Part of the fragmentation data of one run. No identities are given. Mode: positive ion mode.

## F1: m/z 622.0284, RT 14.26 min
- 83.058|5
- 184.080|5
- 195.911|4
- 206.964|5
- 212.911|5
- 225.931|14
- 245.934|7
- 269.937|5
- 282.281|7
- 285.951|5
- 391.979|5
- 413.979|5
- 475.994|9
- 490.931|5
- 502.856|6
- 540.009|12
- 559.520|16
- 560.519|8
- 561.536|8
- 581.499|5
- 618.534|5
- 622.030|100

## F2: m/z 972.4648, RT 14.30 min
- 123.116|16
- 146.983|100
- 167.979|19
- 252.309|17
- 301.001|16
- 304.918|15
- 411.067|19
- 542.495|25
- 596.476|28
- 599.510|16
- 621.487|47
- 622.484|39
- 623.476|18
- 745.485|30
- 752.570|28
- 778.528|16
- 779.543|21
- 804.556|93
- 805.554|100
- 806.507|22
- 806.547|17
- 806.589|26

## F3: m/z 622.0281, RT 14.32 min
- 109.026|7
- 123.083|7
- 166.035|6
- 188.101|5
- 197.054|5
- 245.936|7
- 283.123|5
- 306.821|5
- 311.298|5
- 349.965|10
- 437.216|6
- 452.744|5
- 455.227|5
- 476.091|5
- 477.994|6
- 494.806|5
- 504.123|6
- 540.018|11
- 560.537|6
- 561.382|6
- 618.960|7
- 622.031|100

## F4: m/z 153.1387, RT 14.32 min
- 86.082|6
- 110.056|5
- 110.072|13
- 111.049|2
- 111.090|6
- 124.091|8
- 133.932|3
- 134.944|4
- 135.051|8
- 137.098|8
- 153.140|100

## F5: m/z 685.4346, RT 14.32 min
- 87.971|8
- 184.075|8
- 195.969|7
- 205.083|10
- 206.094|10
- 207.111|8
- 225.041|7
- 296.870|7
- 317.213|19
- 317.882|8
- 320.197|8
- 340.940|7
- 514.976|7
- 516.038|6
- 519.497|6
- 549.511|7
- 559.515|7
- 612.328|8
- 677.626|10
- 682.410|7
- 683.357|7
- 685.443|100

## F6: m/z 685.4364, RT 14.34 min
- 101.071|6
- 138.858|3
- 184.074|4
- 190.905|3
- 206.094|3
- 243.081|3
- 260.093|3
- 273.187|3
- 283.836|3
- 302.846|4
- 333.216|3
- 352.952|4
- 427.187|3
- 443.327|4
- 471.849|3
- 491.968|4
- 564.921|3
- 588.380|3
- 647.516|3
- 671.936|4
- 676.684|3
- 685.443|100

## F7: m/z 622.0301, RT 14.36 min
- 119.085|5
- 158.967|5
- 167.111|7
- 187.951|5
- 248.211|7
- 268.945|5
- 269.939|5
- 272.947|5
- 274.290|5
- 281.901|6
- 309.002|8
- 338.341|8
- 436.962|5
- 446.972|5
- 477.994|7
- 499.158|5
- 540.006|15
- 560.514|5
- 618.833|6
- 619.388|6
- 619.480|5
- 622.031|100

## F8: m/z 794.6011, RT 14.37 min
- 86.096|4
- 125.000|4
- 130.101|5
- 136.085|3
- 146.982|8
- 184.074|100
- 185.079|9
- 355.289|2
- 482.029|2
- 542.492|5
- 611.496|3
- 651.536|9
- 652.534|4
- 725.553|3
- 726.550|2
- 727.573|3
- 778.531|2
- 779.532|2
- 790.592|4
- 791.556|2
- 792.592|6
- 794.603|19

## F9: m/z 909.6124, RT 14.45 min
- 124.087|62
- 125.091|9
- 146.981|4
- 165.111|5
- 204.117|5
- 230.139|4
- 244.121|4
- 245.109|7
- 245.143|7
- 246.247|5
- 247.167|100
- 248.164|8
- 249.112|10
- 249.172|4
- 250.170|4
- 283.025|4
- 305.977|6
- 595.482|5
- 685.436|20
- 686.436|7
- 778.537|5
- 905.511|5

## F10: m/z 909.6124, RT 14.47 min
- 124.087|79
- 125.089|11
- 146.981|7
- 189.116|3
- 206.140|3
- 243.137|3
- 245.105|5
- 246.133|4
- 246.245|8
- 247.121|3
- 247.167|100
- 248.172|16
- 249.142|6
- 251.128|5
- 306.985|6
- 685.441|10
- 686.434|5
- 725.565|3
- 744.401|4
- 778.545|5
- 837.532|4
- 905.472|5

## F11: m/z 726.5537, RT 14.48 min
- 184.074|29
- 361.275|2
- 685.437|100
- 686.440|50
- 687.444|13
- 688.444|3
- 726.560|3

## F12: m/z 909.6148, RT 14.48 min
- 95.089|7
- 124.087|66
- 125.086|6
- 146.982|13
- 148.086|7
- 206.144|6
- 243.087|5
- 245.102|14
- 246.161|10
- 246.243|11
- 247.168|100
- 248.152|7
- 248.173|18
- 249.119|8
- 306.987|5
- 595.485|5
- 685.441|5
- 772.526|6
- 778.538|10
- 838.502|5
- 906.477|7
- 907.502|6

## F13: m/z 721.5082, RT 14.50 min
- 184.075|17
- 361.275|7
- 364.266|4
- 383.142|3
- 439.202|2
- 495.270|6
- 496.267|3
- 542.497|7
- 543.488|3
- 551.326|5
- 585.530|3
- 607.384|3
- 663.454|7
- 664.457|3
- 666.480|3
- 685.435|100
- 686.440|16
- 703.466|2
- 718.539|6

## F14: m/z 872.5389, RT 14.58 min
- 86.100|11
- 104.108|7
- 146.982|48
- 150.066|6
- 163.016|7
- 184.075|36
- 226.953|11
- 263.239|6
- 599.487|9
- 600.504|15
- 621.490|63
- 622.486|25
- 726.562|6
- 744.490|12
- 745.479|16
- 746.491|12
- 804.555|100
- 805.560|57
- 806.567|13
- 808.585|12
- 810.585|7
- 872.543|33

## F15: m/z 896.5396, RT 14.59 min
- 86.096|26
- 146.982|56
- 158.961|8
- 184.076|14
- 226.951|17
- 623.500|28
- 624.510|12
- 627.543|7
- 645.484|100
- 646.490|44
- 647.497|17
- 769.482|39
- 770.478|23
- 778.521|6
- 828.556|94
- 829.560|69
- 830.554|11
- 831.553|8
- 832.583|6
- 833.584|6
- 834.600|7
- 896.539|23

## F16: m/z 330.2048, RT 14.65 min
- 119.086|3
- 124.087|45
- 148.088|12
- 159.097|3
- 165.114|44
- 166.096|3
- 177.066|3
- 189.122|4
- 196.865|4
- 207.124|100
- 208.113|5
- 208.123|7
- 208.151|4
- 209.135|3
- 230.142|15
- 258.866|6
- 268.883|3
- 286.884|3
- 303.926|4
- 306.903|3
- 314.238|4
- 330.208|17

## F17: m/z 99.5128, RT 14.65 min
- 76.934|4
- 78.999|11
- 79.998|4
- 83.997|11
- 88.004|74
- 89.002|13
- 93.002|2
- 97.010|100
- 97.094|2
- 98.006|18

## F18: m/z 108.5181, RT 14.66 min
- 74.999|35
- 76.931|82
- 78.999|28
- 87.000|52
- 89.011|49
- 91.941|56
- 93.003|54
- 97.009|100
- 98.012|65
- 100.008|66
- 106.017|43

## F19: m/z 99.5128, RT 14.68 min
- 78.999|10
- 79.997|3
- 83.998|2
- 88.005|55
- 89.002|16
- 97.010|100
- 98.007|22

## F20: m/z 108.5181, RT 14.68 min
- 79.998|9
- 83.998|6
- 85.945|5
- 88.006|49
- 91.939|4
- 92.049|5
- 96.008|3
- 97.010|15
- 98.014|100
- 98.059|6
- 98.917|10
- 100.008|4
- 106.018|16
- 107.017|7

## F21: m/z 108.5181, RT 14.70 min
- 76.944|5
- 79.020|3
- 79.883|4
- 80.056|4
- 81.941|4
- 84.074|4
- 84.995|5
- 88.004|37
- 89.011|3
- 92.906|3
- 93.003|4
- 95.008|4
- 96.012|4
- 97.012|12
- 97.932|3
- 98.014|100
- 98.049|5
- 99.007|4
- 100.014|16
- 102.906|8
- 106.015|16

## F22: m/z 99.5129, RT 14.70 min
- 78.999|17
- 79.997|8
- 83.997|2
- 88.005|79
- 89.003|15
- 93.005|2
- 97.010|100
- 98.007|36

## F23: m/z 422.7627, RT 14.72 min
- 86.097|14
- 136.997|3
- 162.949|3
- 163.017|8
- 166.062|4
- 181.033|3
- 184.072|3
- 267.103|3
- 283.145|3
- 343.197|11
- 362.255|4
- 367.196|100
- 368.202|25
- 369.206|3
- 370.212|3
- 371.263|8
- 371.769|5
- 385.204|13
- 386.207|4
- 389.258|9
- 419.264|7
- 422.762|17

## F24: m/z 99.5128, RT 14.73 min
- 79.001|8
- 79.019|7
- 87.005|4
- 88.005|70
- 89.004|9
- 89.039|3
- 94.031|2
- 96.012|8
- 96.033|2
- 97.010|100
- 97.030|11
- 98.006|15

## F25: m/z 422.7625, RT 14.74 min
- 84.963|3
- 86.097|16
- 124.999|3
- 140.990|3
- 163.015|6
- 180.958|5
- 198.965|3
- 214.915|3
- 223.063|3
- 255.087|4
- 258.040|3
- 331.219|4
- 367.195|100
- 368.198|23
- 371.768|4
- 385.200|5
- 389.735|3
- 389.889|3
- 396.445|3
- 419.236|4
- 420.270|5
- 422.768|12

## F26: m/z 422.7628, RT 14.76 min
- 86.098|26
- 143.999|7
- 184.075|7
- 214.918|7
- 249.004|6
- 295.198|7
- 307.894|6
- 331.216|8
- 336.929|8
- 340.876|8
- 341.178|6
- 351.388|7
- 356.786|8
- 367.194|100
- 368.197|17
- 371.254|6
- 371.288|8
- 381.738|6
- 385.207|10
- 386.114|8
- 389.298|6
- 422.763|28

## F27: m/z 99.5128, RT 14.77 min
- 78.999|11
- 79.997|9
- 82.995|9
- 83.998|18
- 85.021|10
- 87.005|19
- 87.030|22
- 88.005|75
- 88.023|43
- 89.003|18
- 96.010|22
- 96.033|27
- 97.011|100
- 97.025|45
- 98.007|32

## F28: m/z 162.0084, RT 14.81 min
- 84.959|100
- 102.965|12
- 114.955|4
- 117.953|7
- 117.975|7
- 118.971|14
- 120.956|13
- 128.949|15
- 133.976|10
- 135.005|10
- 136.091|10
- 139.038|8
- 142.979|11
- 143.002|12
- 143.955|8
- 144.002|31
- 151.076|12
- 152.043|11
- 162.008|70

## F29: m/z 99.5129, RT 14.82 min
- 77.999|8
- 79.018|8
- 85.023|7
- 86.021|7
- 87.006|20
- 88.005|26
- 88.023|18
- 89.002|9
- 90.000|6
- 90.949|12
- 96.011|26
- 97.010|100
- 97.031|31
- 97.978|6
- 97.991|14
- 98.007|23

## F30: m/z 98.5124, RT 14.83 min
- 78.998|11
- 85.025|7
- 87.005|100
- 87.028|11
- 88.007|16
- 88.024|8
- 88.081|3
- 89.062|4
- 92.949|8
- 94.030|7
- 96.011|39
- 96.034|24
- 97.009|13

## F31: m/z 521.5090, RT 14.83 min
- 208.926|7
- 225.933|7
- 321.926|8
- 433.985|8
- 451.497|18
- 452.002|7
- 452.946|9
- 456.812|11
- 460.509|7
- 480.484|12
- 494.767|6
- 498.496|74
- 498.690|10
- 498.726|9
- 498.993|23
- 507.446|7
- 507.499|100
- 507.996|20
- 508.495|14
- 510.620|7
- 516.505|14
- 519.006|13

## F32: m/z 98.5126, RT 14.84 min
- 75.946|5
- 76.019|7
- 76.937|6
- 77.997|7
- 78.018|7
- 79.000|9
- 79.022|11
- 83.998|7
- 86.007|6
- 87.005|100
- 88.004|16
- 88.026|8
- 89.002|6
- 96.011|23
- 96.033|6
- 97.010|36

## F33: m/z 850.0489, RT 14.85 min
- 185.948|5
- 214.914|4
- 226.920|4
- 227.927|7
- 236.962|3
- 245.947|5
- 359.945|5
- 431.954|4
- 451.945|3
- 479.713|3
- 489.195|4
- 543.968|7
- 563.976|4
- 583.977|4
- 584.147|4
- 641.772|3
- 675.975|15
- 687.345|3
- 807.919|5
- 808.001|100
- 809.004|13
- 850.051|32

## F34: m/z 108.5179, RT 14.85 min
- 77.999|12
- 86.008|23
- 87.004|99
- 88.026|9
- 95.012|14
- 95.991|13
- 96.011|100
- 96.033|13
- 97.029|27
- 97.992|7
- 98.016|12
- 99.061|7
- 105.012|14
- 106.035|24

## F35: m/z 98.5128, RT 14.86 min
- 77.999|14
- 79.018|5
- 81.960|4
- 85.023|3
- 86.007|13
- 86.925|3
- 87.005|100
- 87.027|6
- 88.006|4
- 88.023|5
- 94.029|2
- 96.010|60
- 97.011|16

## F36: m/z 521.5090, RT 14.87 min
- 95.012|13
- 332.376|5
- 349.824|4
- 370.793|4
- 391.301|4
- 395.483|6
- 402.454|5
- 415.908|4
- 451.495|7
- 480.485|5
- 487.236|4
- 489.490|10
- 498.493|54
- 498.693|5
- 498.993|17
- 499.496|6
- 507.501|100
- 507.997|22
- 508.501|7
- 509.499|8
- 509.992|9
- 519.511|6

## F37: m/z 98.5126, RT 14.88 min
- 77.999|17
- 86.007|5
- 87.005|100
- 88.004|5
- 88.023|11
- 95.013|4
- 96.010|89
- 97.009|11

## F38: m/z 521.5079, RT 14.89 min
- 95.011|5
- 169.022|4
- 229.927|7
- 247.935|4
- 248.915|4
- 274.915|4
- 321.929|5
- 340.924|4
- 381.805|4
- 395.483|4
- 442.984|5
- 451.488|7
- 453.953|5
- 489.476|5
- 498.493|100
- 498.713|4
- 498.993|12
- 503.119|4
- 507.498|67
- 508.004|17
- 516.511|4
- 519.521|7

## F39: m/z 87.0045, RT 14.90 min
- 85.020|100
- 87.005|84

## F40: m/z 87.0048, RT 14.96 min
- 77.999|29
- 81.934|3
- 82.999|3
- 84.961|28
- 87.005|100

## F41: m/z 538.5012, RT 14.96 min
- 115.961|15
- 246.863|11
- 301.003|10
- 305.782|8
- 336.807|8
- 348.995|9
- 395.470|9
- 404.482|8
- 405.091|9
- 466.491|13
- 480.481|18
- 482.227|10
- 492.980|8
- 498.487|19
- 500.997|42
- 507.493|14
- 510.002|100
- 511.010|9
- 518.487|11
- 519.001|75
- 519.511|10
- 528.001|11

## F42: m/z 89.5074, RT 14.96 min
- 77.001|2
- 78.000|5
- 79.020|4
- 81.937|12
- 82.999|5
- 86.007|7
- 87.005|100
- 88.007|5

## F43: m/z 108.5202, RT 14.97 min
- 78.000|18
- 81.938|10
- 82.997|2
- 86.007|7
- 87.005|100
- 88.933|4
- 89.940|3
- 90.949|2
- 95.012|3
- 96.010|39
- 97.010|4
- 97.933|3
- 98.008|3
- 99.014|13
- 99.948|5
- 105.014|4

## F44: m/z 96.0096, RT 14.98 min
- 77.002|3
- 78.000|29
- 79.942|2
- 81.937|7
- 82.996|6
- 86.007|4
- 87.004|100
- 90.948|6
- 96.010|31

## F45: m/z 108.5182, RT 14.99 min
- 77.999|32
- 78.998|3
- 81.938|15
- 82.998|2
- 86.008|8
- 87.004|100
- 88.005|10
- 89.940|3
- 90.949|6
- 95.012|2
- 96.010|40
- 97.010|9
- 97.932|4
- 99.014|3
- 99.948|10
- 106.016|3

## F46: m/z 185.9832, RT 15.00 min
- 84.960|100
- 97.969|63
- 98.969|35
- 113.964|86
- 114.958|85
- 115.966|47
- 116.947|32
- 116.971|79
- 128.951|65
- 130.963|24
- 131.972|21
- 132.968|38
- 141.960|79
- 142.961|65
- 143.960|41
- 145.931|52
- 146.962|28
- 159.970|67
- 160.970|22
- 161.969|26
- 163.941|73
- 181.952|84

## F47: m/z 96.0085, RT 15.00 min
- 78.001|24
- 82.996|7
- 86.006|7
- 87.005|100
- 90.949|3
- 91.053|2
- 92.002|2
- 94.066|4
- 96.011|38

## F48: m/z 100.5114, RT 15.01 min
- 77.999|23
- 81.938|5
- 82.996|6
- 87.004|100
- 88.005|7
- 90.948|6
- 96.010|36
- 97.009|8

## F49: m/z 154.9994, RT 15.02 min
- 83.929|7
- 84.937|9
- 85.946|11
- 89.942|6
- 89.964|6
- 90.949|10
- 92.950|6
- 97.967|7
- 113.942|11
- 113.963|100
- 114.962|6
- 115.940|9
- 115.966|21
- 127.057|6
- 129.986|9
- 131.973|44
- 141.956|6
- 142.962|7
- 142.979|7
- 143.951|7
- 149.984|9
- 153.079|9

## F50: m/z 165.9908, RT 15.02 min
- 82.934|9
- 83.043|8
- 84.961|100
- 89.939|9
- 97.968|9
- 102.949|9
- 102.971|18
- 105.935|8
- 113.966|8
- 116.055|14
- 116.953|14
- 117.928|8
- 118.942|12
- 124.087|8
- 125.988|9
- 135.067|8
- 136.959|10
- 140.975|12
- 149.977|11
- 150.974|12
- 152.036|12
- 156.958|8

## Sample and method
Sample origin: Homo sapiens
Acquired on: maXis 4G
Preparation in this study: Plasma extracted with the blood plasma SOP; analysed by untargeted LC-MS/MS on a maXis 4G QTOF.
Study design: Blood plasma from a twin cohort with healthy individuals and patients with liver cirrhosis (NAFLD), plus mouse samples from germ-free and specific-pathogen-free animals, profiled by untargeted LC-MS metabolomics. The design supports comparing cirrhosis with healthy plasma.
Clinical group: liver cirrhosis
Material: blood plasma
Title: Nobel twin study blood plasma
Tags: blood, serum, twins, NAFLD, Cirrhosis
